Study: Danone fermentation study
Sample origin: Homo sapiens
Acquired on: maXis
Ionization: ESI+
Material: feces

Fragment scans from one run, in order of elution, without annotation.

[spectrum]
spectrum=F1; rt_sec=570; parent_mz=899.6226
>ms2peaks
87.0437; 671
117.0896; 172
145.0846; 135
157.1161; 83
159.1419; 80
233.1759; 109
261.1762; 110
341.2081; 88
475.2885; 80
841.5776; 144
841.9265; 103
878.6060; 298
879.0988; 306
879.6083; 221
896.6509; 137
897.1520; 163
897.6471; 130
899.6212; 999

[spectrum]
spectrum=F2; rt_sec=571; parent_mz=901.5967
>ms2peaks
87.0442; 110
117.0891; 22
200.1234; 19
841.9219; 40
842.5910; 25
850.5734; 19
878.6011; 51
879.0836; 56
879.5925; 36
897.6252; 22
898.5783; 19
899.0491; 23
899.1251; 290
899.2654; 25
899.5052; 19
899.6263; 253
899.9547; 40
901.5992; 999

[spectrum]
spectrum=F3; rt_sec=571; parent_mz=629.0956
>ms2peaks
81.0305; 58
99.0815; 39
117.0908; 108
157.1234; 33
186.1214; 40
215.1481; 41
233.1726; 29
244.1592; 31
267.1830; 34
291.2186; 30
325.2173; 30
380.2447; 32
389.2513; 28
447.2967; 32
448.3011; 32
563.3821; 63
627.4382; 51
629.0940; 999

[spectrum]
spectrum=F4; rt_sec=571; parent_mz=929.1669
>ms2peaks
99.0804; 102
117.0913; 198
157.1244; 171
175.1338; 136
371.2477; 142
389.2531; 115
447.2929; 133
505.3435; 104
563.3666; 95
621.4139; 165
679.4614; 157
737.5015; 118
738.5024; 115
795.5410; 175
853.5797; 128
926.6953; 126
927.2009; 108
929.1639; 999

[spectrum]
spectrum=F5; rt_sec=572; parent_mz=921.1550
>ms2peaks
99.0795; 656
101.0957; 434
117.0902; 999
175.1343; 751
186.1232; 488
215.1444; 389
233.1733; 645
244.1609; 456
273.1887; 421
447.2961; 397
505.3366; 502
563.3838; 415
621.4160; 434
679.4639; 606
737.5034; 628
916.6177; 354
917.1147; 634
917.6224; 725

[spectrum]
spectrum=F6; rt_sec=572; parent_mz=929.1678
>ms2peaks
99.0810; 74
117.0892; 110
175.1322; 202
389.2463; 96
447.2935; 159
505.3325; 123
563.3780; 185
621.4131; 120
679.4641; 163
680.4720; 126
737.4948; 87
738.5088; 60
795.5384; 160
853.5828; 81
911.6183; 74
926.6902; 65
927.1929; 114
929.1708; 999

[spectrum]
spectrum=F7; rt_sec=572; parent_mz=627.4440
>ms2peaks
117.0922; 999
175.1338; 662
186.1213; 596
215.1461; 800
247.8309; 891
273.1877; 728
286.8654; 505
305.8736; 795
306.1989; 734
351.2243; 512
389.2596; 559
409.2654; 824
438.7981; 590
447.3055; 873
505.3444; 722
563.3817; 981
621.4246; 698
625.5115; 548

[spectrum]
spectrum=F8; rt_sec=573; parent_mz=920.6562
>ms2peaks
99.0812; 437
101.0950; 453
115.0749; 374
117.0909; 961
157.1217; 350
175.1318; 999
186.1231; 377
215.1468; 372
233.1749; 486
244.1651; 624
273.1876; 683
302.2058; 487
331.2268; 399
360.2448; 320
563.3759; 311
916.6200; 518
917.1236; 722
917.6203; 528

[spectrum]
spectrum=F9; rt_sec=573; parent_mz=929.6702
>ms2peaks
99.0795; 172
117.0892; 236
157.1237; 99
175.1339; 117
389.2522; 95
447.2913; 196
505.3338; 153
563.3882; 173
621.4205; 225
679.4558; 157
737.4971; 227
738.5087; 106
795.5425; 195
796.5367; 98
853.5861; 117
911.6348; 150
928.1588; 121
929.6679; 999

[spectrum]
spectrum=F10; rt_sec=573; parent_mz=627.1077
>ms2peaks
81.0325; 470
99.0802; 562
117.0905; 999
228.8206; 400
247.8320; 462
267.1757; 862
273.1855; 396
389.2485; 374
409.2694; 492
438.2921; 459
447.2916; 762
467.3086; 392
496.3300; 403
505.3313; 662
506.3363; 422
563.3845; 614
621.4201; 537
625.5017; 444

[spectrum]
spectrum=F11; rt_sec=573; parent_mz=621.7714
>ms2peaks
81.0314; 468
99.0791; 232
117.0891; 561
186.1244; 261
233.1749; 346
244.1647; 399
247.8267; 580
273.1863; 295
380.2421; 353
389.2548; 334
409.2667; 253
438.2843; 300
447.2925; 319
505.3290; 340
573.3680; 232
618.7474; 249
619.3673; 999
619.4119; 535

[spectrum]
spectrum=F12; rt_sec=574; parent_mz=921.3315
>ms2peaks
99.0990; 312
101.1150; 447
117.1123; 999
157.1531; 278
175.1655; 521
186.1600; 448
215.1875; 280
233.2185; 342
244.2121; 563
273.2389; 559
302.2650; 359
389.3283; 334
447.3813; 331
679.5828; 244
795.6944; 274
916.7987; 286
917.2988; 429
917.8042; 271

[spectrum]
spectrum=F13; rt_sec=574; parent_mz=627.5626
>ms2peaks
81.0462; 509
99.0995; 486
117.1127; 999
186.1589; 460
215.1838; 833
228.8642; 536
233.2214; 669
244.2144; 606
247.8765; 529
267.2258; 702
389.3278; 952
438.3784; 842
447.3750; 516
467.4026; 649
505.4313; 509
525.4617; 493
563.4809; 719
622.5370; 433

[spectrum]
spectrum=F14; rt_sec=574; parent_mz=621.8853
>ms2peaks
81.0460; 498
99.0993; 320
117.1143; 509
175.1680; 256
233.2168; 348
244.2111; 423
247.8764; 500
267.2254; 511
273.2414; 627
302.2618; 385
380.3164; 262
438.3716; 365
447.3768; 687
467.3971; 290
505.4274; 430
563.4880; 288
618.8671; 419
619.4840; 999

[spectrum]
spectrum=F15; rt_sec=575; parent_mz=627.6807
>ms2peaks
81.0625; 680
117.1341; 999
186.1952; 999
233.2628; 458
244.2584; 364
247.9221; 387
267.2788; 758
302.3210; 366
305.9853; 432
306.3261; 366
325.3433; 413
389.3959; 652
447.4609; 491
467.4860; 617
505.5290; 652
563.5925; 519
621.6638; 701
627.6844; 446

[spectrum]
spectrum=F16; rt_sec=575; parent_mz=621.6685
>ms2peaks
81.0618; 622
99.1186; 576
117.1349; 722
175.1987; 455
186.1941; 558
215.2287; 606
233.2604; 560
244.2575; 546
247.9243; 880
267.2790; 593
302.3271; 511
380.3906; 397
389.3962; 437
409.4229; 555
447.4615; 739
619.3210; 430
619.5970; 999
619.6448; 467

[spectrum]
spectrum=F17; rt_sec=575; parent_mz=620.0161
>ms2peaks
117.1357; 999
175.1993; 820
186.1935; 595
215.2274; 440
233.2607; 414
244.2607; 460
247.9247; 752
267.2795; 552
273.2857; 411
371.3834; 414
380.3911; 636
389.4009; 639
409.4221; 740
447.4650; 573
467.4878; 372
496.5201; 443
563.5801; 322
617.6414; 339

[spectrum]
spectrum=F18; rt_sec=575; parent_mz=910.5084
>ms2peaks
87.0752; 363
99.1191; 500
101.1341; 706
108.1260; 340
117.1345; 879
157.1797; 183
166.1901; 220
173.1826; 263
175.1987; 999
204.2353; 192
233.2632; 572
262.2976; 455
291.3294; 408
320.3625; 178
349.3912; 302
407.4586; 227
425.4678; 202
657.7281; 218

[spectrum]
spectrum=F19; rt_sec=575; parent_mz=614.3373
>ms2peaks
87.0770; 230
99.1169; 279
108.1263; 715
115.1193; 471
117.1361; 999
137.1591; 333
166.1906; 427
175.1992; 270
186.1966; 304
195.2230; 153
195.8800; 149
233.2646; 233
273.2885; 262
389.3924; 249
447.4710; 187
611.6245; 368
612.1295; 312
612.6423; 173

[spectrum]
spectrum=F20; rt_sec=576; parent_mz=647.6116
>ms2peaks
337.2327; 999
338.2363; 100
365.2756; 25
629.3430; 20
644.6801; 24
645.6671; 22
647.6121; 291

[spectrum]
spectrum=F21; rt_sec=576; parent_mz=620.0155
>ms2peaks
81.0608; 590
117.1355; 442
157.1602; 470
215.2264; 840
233.2691; 470
244.2576; 590
247.9243; 590
248.2616; 405
267.2797; 485
273.2913; 579
302.3281; 557
380.3871; 449
389.3950; 999
409.4279; 413
438.4505; 568
447.4706; 576
505.5216; 518
573.5812; 395

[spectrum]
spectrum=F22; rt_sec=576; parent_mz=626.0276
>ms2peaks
81.0613; 430
117.1347; 757
186.1931; 989
215.2248; 620
233.2660; 544
244.2615; 544
247.9253; 687
267.2822; 509
305.9864; 789
306.3203; 601
389.4004; 881
409.4178; 757
438.4577; 474
447.4607; 999
448.4646; 496
505.5325; 560
563.5836; 512
621.6618; 993

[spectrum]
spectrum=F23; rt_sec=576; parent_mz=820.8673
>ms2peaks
117.1340; 208
157.1815; 114
175.1966; 66
229.2377; 66
337.2329; 278
338.2311; 82
545.5467; 67
763.1705; 67
764.4882; 327
764.8198; 305
765.1674; 192
765.4972; 149
798.3387; 76
816.8773; 101
817.9155; 107
818.4019; 262
818.8879; 394
820.8682; 999

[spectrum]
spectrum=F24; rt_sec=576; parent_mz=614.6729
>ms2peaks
81.0615; 422
87.0763; 435
101.1336; 337
108.1269; 850
117.1346; 999
137.1565; 433
166.1917; 612
175.1993; 905
186.1918; 383
195.8781; 559
215.2278; 380
233.2592; 390
389.3993; 337
447.4559; 348
505.5232; 392
611.6207; 578
612.1205; 330
612.6323; 408

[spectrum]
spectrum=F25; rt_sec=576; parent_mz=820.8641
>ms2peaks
87.0780; 111
157.1810; 163
175.1946; 88
176.2038; 68
231.2444; 84
337.2330; 83
764.4850; 185
764.8098; 208
764.9412; 83
765.1478; 89
765.4915; 80
797.8623; 159
798.3369; 75
816.3679; 71
817.8825; 79
818.3782; 184
818.8896; 212
820.8627; 999

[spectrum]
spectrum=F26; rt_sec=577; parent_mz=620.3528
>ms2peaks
99.1180; 388
117.1368; 576
175.1997; 402
186.1977; 772
215.2278; 840
244.2585; 533
247.9254; 999
267.2793; 605
273.2901; 530
389.4031; 459
409.4216; 939
429.4520; 477
438.4553; 501
447.4690; 918
467.4886; 388
467.9939; 398
505.5235; 409
617.6306; 434

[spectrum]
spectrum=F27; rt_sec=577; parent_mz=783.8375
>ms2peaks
87.0767; 166
117.1369; 144
157.1780; 83
177.0913; 56
325.6736; 55
337.2278; 59
345.3538; 68
380.3865; 68
414.0934; 61
438.4563; 110
467.4886; 56
468.4846; 137
505.5240; 79
699.7385; 63
781.5002; 205
781.8481; 290
782.1710; 159
783.8307; 999

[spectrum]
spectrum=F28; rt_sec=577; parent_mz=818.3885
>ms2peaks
99.1177; 188
117.1385; 176
337.2325; 423
536.4701; 173
764.4817; 328
764.8127; 713
765.4922; 397
791.8237; 227
792.3373; 203
798.3710; 218
813.9522; 200
814.8513; 999
815.3489; 584
815.8784; 734
815.9456; 188
816.3678; 501
816.8774; 370
818.3919; 793

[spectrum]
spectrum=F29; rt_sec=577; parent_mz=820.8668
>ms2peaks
157.1817; 134
233.2639; 75
264.7856; 44
337.2331; 94
764.4899; 92
764.8109; 109
765.1505; 145
765.4834; 102
765.8185; 39
797.8687; 60
798.3483; 82
816.8642; 44
817.2206; 41
817.8823; 64
818.3885; 326
818.8867; 272
819.3254; 53
820.8674; 999

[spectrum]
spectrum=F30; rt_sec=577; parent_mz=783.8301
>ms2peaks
87.0765; 207
99.1182; 121
117.1344; 115
233.2668; 71
337.2344; 136
364.3840; 73
380.4109; 81
467.4818; 61
467.9861; 69
545.5845; 69
610.6782; 64
763.2951; 112
779.8302; 72
780.5096; 68
781.5020; 114
781.8342; 332
782.1822; 313
783.8398; 999

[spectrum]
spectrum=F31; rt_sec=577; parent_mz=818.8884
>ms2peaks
87.0783; 238
117.1373; 276
157.1820; 557
337.2367; 379
764.4771; 413
765.1500; 632
765.4926; 373
765.8380; 235
769.8165; 235
791.8352; 301
798.3565; 238
814.8377; 485
815.3511; 999
815.8563; 705
815.9321; 272
816.3625; 852
816.8837; 560
818.8933; 789

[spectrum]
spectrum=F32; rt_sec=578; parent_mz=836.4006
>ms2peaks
99.1187; 411
115.1193; 176
157.1808; 275
175.1975; 229
305.9876; 260
337.2346; 227
344.6976; 249
467.4839; 207
583.6138; 244
612.6443; 229
671.7294; 183
679.7192; 196
699.7511; 194
783.4953; 238
784.5038; 183
795.8324; 176
833.4130; 207
836.3990; 999

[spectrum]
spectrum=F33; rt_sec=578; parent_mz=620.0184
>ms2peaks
81.0624; 344
117.1342; 999
157.1820; 278
175.2044; 331
186.1951; 407
244.2646; 246
247.9256; 463
248.2623; 309
267.2736; 792
371.3779; 278
380.3913; 256
389.3986; 573
409.4222; 346
409.9240; 307
438.4533; 324
447.4632; 685
496.5177; 463
505.5244; 295

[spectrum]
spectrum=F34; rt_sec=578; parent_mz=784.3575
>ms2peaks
81.0458; 121
87.0612; 84
115.0955; 99
117.1131; 121
215.1965; 99
337.1764; 77
409.3467; 73
467.4026; 72
496.4219; 78
525.4552; 156
621.5349; 73
781.3423; 111
781.6870; 166
781.9006; 74
782.0236; 231
782.3629; 328
782.7153; 140
784.3608; 999

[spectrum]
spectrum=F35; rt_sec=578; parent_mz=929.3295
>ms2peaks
87.0600; 205
99.0995; 203
175.1669; 116
389.3452; 115
447.3819; 125
505.4344; 170
563.4852; 263
564.4928; 114
621.5373; 203
622.5392; 121
679.5898; 161
737.6450; 131
738.6495; 102
795.7026; 173
853.7477; 187
911.7938; 120
926.8751; 128
929.3420; 999

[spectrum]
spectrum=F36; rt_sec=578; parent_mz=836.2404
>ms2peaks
99.0979; 134
117.1113; 235
157.1508; 134
175.1654; 218
186.1589; 144
305.9336; 126
325.2848; 148
337.1642; 97
447.3759; 114
467.4038; 151
496.4217; 120
554.9737; 109
563.4836; 113
612.5355; 126
783.3406; 122
833.2590; 129
833.7557; 173
836.2391; 999

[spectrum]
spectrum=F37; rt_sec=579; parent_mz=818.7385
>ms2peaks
99.0971; 227
117.1144; 177
157.1544; 190
337.1685; 175
490.3483; 119
536.3729; 155
764.3365; 181
764.6730; 214
765.0165; 169
765.3268; 109
768.6619; 134
814.6962; 511
815.1978; 591
815.7246; 999
816.2217; 445
816.7195; 346
817.2044; 224
818.7346; 457

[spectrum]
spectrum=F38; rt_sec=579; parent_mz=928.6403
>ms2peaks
87.0434; 758
117.0905; 350
157.1202; 234
233.1769; 207
429.2755; 198
447.2933; 286
505.3348; 239
563.3730; 226
621.4211; 468
679.4614; 524
737.5050; 343
795.5425; 310
853.5882; 391
907.6151; 257
908.1221; 294
925.6573; 207
926.1775; 226
928.6424; 999

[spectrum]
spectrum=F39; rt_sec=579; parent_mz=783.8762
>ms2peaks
87.0420; 141
117.0894; 86
157.1182; 109
175.1288; 56
203.1329; 59
215.1448; 70
445.2379; 105
467.3061; 63
525.3558; 96
584.3902; 63
737.4892; 56
776.8813; 61
780.5147; 61
781.2129; 106
781.5364; 186
781.8741; 287
782.2306; 360
783.8718; 999

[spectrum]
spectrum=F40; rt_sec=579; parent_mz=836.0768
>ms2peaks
81.0303; 148
87.0454; 172
99.0803; 167
117.0894; 150
157.1216; 148
255.1565; 118
337.1010; 205
438.2923; 166
467.3096; 202
496.3291; 193
783.1917; 135
784.1967; 242
784.5443; 148
795.5384; 158
833.0927; 204
833.5966; 375
834.0892; 159
836.0796; 999

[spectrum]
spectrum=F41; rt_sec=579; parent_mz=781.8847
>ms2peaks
81.0257; 278
87.0452; 467
99.0787; 348
117.0933; 288
186.1311; 358
273.1861; 368
305.8746; 323
389.2509; 363
417.2379; 273
447.2863; 542
467.3089; 273
505.3306; 323
526.8577; 363
583.4067; 358
778.4586; 313
779.4774; 278
779.5419; 398
781.8770; 999

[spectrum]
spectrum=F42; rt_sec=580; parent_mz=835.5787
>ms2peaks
99.0810; 116
115.0787; 85
117.0904; 99
175.1333; 153
215.1454; 82
235.1670; 82
273.1919; 100
325.2172; 103
337.1012; 107
438.7914; 86
467.3103; 85
496.3302; 83
525.3518; 141
783.5541; 120
784.1999; 100
833.1088; 112
833.5991; 206
835.5782; 999

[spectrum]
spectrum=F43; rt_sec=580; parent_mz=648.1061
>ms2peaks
117.0913; 47
157.1224; 20
175.1410; 22
215.1403; 24
233.1720; 27
273.6975; 24
337.0543; 39
337.1038; 999
338.1061; 126
628.7531; 20
648.1047; 307

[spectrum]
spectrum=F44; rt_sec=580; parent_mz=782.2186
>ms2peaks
87.0448; 511
99.0806; 526
117.0905; 923
175.1319; 999
195.1375; 503
200.1188; 671
206.1380; 641
362.2505; 519
447.2901; 488
467.3138; 778
505.3421; 511
554.8779; 534
699.4548; 656
779.5090; 794
779.8695; 488
779.9101; 496
780.2313; 511
780.5687; 892

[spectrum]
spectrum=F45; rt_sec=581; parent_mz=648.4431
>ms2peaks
81.0298; 27
117.0909; 38
186.1180; 22
233.1756; 22
267.1708; 21
337.0168; 21
337.1048; 999
338.1082; 170
467.3141; 23
563.3811; 25
646.4286; 33
648.4425; 347

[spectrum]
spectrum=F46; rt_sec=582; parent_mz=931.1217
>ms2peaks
87.0434; 78
88.0465; 21
203.1258; 38
287.1862; 19
389.2532; 18
505.3402; 21
563.3841; 19
621.4174; 36
677.4509; 17
737.5001; 22
907.6113; 68
908.1144; 64
908.6102; 25
927.1733; 22
928.1432; 286
928.6471; 287
929.1553; 281
931.1213; 999

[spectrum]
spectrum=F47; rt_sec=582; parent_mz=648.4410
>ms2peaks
81.0292; 40
115.0748; 27
117.0922; 34
157.1018; 26
175.1297; 34
186.1246; 28
267.1740; 26
273.1973; 25
337.1051; 999
338.1068; 105
467.3075; 27
645.4134; 20
645.4709; 22
646.1209; 31
646.4272; 68
646.7884; 35
646.9276; 39
648.4395; 631

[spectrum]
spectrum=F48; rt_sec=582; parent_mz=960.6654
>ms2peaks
117.0905; 40
175.1452; 40
337.1118; 27
365.1340; 28
447.3029; 25
503.3175; 27
505.3416; 27
563.3765; 37
621.4317; 26
737.5131; 28
853.5928; 25
872.5682; 25
957.1783; 43
957.6688; 49
957.9785; 37
958.1827; 186
958.6912; 112
960.6628; 999

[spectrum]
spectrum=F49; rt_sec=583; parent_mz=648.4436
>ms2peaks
81.0302; 28
117.0903; 61
175.1342; 42
186.1250; 29
233.1758; 25
247.8306; 56
302.2127; 25
325.2193; 29
337.1042; 999
338.1064; 122
438.2839; 21
563.3770; 26
641.1150; 21
646.4544; 44
646.7933; 22
648.4429; 659

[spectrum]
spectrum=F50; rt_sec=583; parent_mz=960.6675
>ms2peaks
99.0813; 25
117.0936; 25
175.1304; 39
337.1019; 44
563.3866; 24
679.4569; 30
795.5479; 35
853.5800; 26
957.1821; 34
957.3340; 21
957.6621; 45
957.9835; 29
958.1935; 104
958.3268; 30
958.6912; 160
958.9868; 22
959.1160; 24
960.6649; 999

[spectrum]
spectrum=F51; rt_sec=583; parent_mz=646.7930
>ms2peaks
101.0968; 72
115.0732; 123
117.0900; 82
175.1321; 68
186.1221; 87
236.9505; 43
244.1672; 79
247.8295; 130
273.1891; 54
331.2180; 41
337.1022; 999
338.1020; 56
390.2576; 62
467.3054; 47
505.3321; 72
608.4360; 41
621.4116; 68
643.4576; 48

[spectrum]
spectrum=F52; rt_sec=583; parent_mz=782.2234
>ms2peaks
87.0438; 999
115.0732; 270
157.1221; 541
175.1302; 414
267.1827; 340
389.2437; 302
438.2888; 359
447.2916; 258
467.3056; 560
496.3285; 261
505.3430; 293
554.3745; 350
612.4200; 356
737.4834; 391
778.5616; 296
779.5265; 334
780.2098; 344
782.2222; 824

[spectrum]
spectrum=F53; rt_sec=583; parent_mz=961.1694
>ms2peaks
81.0333; 16
99.0799; 18
117.0899; 38
175.1317; 38
337.1069; 20
389.2552; 18
563.3652; 18
621.4182; 19
679.4612; 16
853.5945; 20
957.1805; 16
957.6709; 40
957.9924; 20
958.1893; 161
958.6949; 166
959.1912; 78
959.6594; 166
961.1699; 999

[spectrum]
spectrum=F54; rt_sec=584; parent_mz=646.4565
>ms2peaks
81.0315; 73
117.0908; 211
118.0943; 82
175.1303; 93
186.1237; 208
215.1452; 150
233.1726; 83
244.1633; 117
247.8284; 197
273.1852; 78
286.8610; 75
305.8725; 102
337.1048; 999
389.2471; 80
429.2810; 74
447.2935; 163
496.3285; 84
563.3769; 114

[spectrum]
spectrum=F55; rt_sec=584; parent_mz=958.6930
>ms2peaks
99.0805; 171
117.0919; 168
313.1957; 140
337.1064; 155
389.2569; 114
505.3385; 133
563.3745; 105
621.4100; 284
679.4575; 177
680.4607; 113
737.4996; 108
795.5466; 157
796.5480; 118
911.6324; 132
954.6575; 146
956.7197; 127
957.1761; 314
958.6901; 999

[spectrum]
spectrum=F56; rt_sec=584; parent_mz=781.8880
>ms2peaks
81.0314; 341
87.0445; 494
99.0786; 321
117.0906; 344
157.1189; 441
175.1340; 418
233.1714; 491
325.2251; 347
389.2560; 321
438.2893; 388
496.3326; 394
505.3340; 381
641.4350; 311
737.5010; 374
779.5412; 337
779.8811; 377
780.2076; 317
781.8842; 999

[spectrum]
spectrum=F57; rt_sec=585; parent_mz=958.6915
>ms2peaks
157.1196; 106
175.1330; 157
233.1734; 142
389.2442; 121
505.3345; 179
563.3729; 216
621.4148; 209
679.4667; 151
737.5090; 185
738.5127; 127
793.5272; 97
795.5482; 234
854.5913; 162
911.6253; 141
955.7145; 123
956.7231; 155
957.1674; 186
958.6859; 999

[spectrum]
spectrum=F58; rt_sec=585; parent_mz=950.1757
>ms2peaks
99.0796; 248
101.0963; 214
115.0734; 213
117.0909; 464
157.1062; 211
175.1313; 283
186.1227; 310
215.1458; 316
244.1643; 213
302.2083; 214
389.2617; 338
447.3004; 190
563.3865; 197
737.4996; 200
945.6465; 479
946.1443; 999
946.6469; 831
947.1410; 309

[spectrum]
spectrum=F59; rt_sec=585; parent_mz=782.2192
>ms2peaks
99.0796; 269
115.0745; 204
117.0902; 668
175.1335; 299
233.1755; 312
291.2213; 180
447.2917; 320
467.3172; 210
496.3288; 310
496.8321; 238
563.3817; 246
583.3976; 244
612.9121; 223
621.4259; 210
679.4621; 244
738.5044; 238
779.5260; 267
782.2183; 999

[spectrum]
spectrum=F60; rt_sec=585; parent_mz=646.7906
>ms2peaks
99.0799; 147
117.0905; 287
175.1347; 130
186.1252; 266
215.1444; 160
233.1736; 156
244.1648; 137
247.8308; 115
267.1803; 118
305.8738; 161
306.2055; 105
337.1053; 999
447.2912; 110
505.3331; 118
563.3782; 175
621.4222; 110
641.1127; 113
646.7896; 104
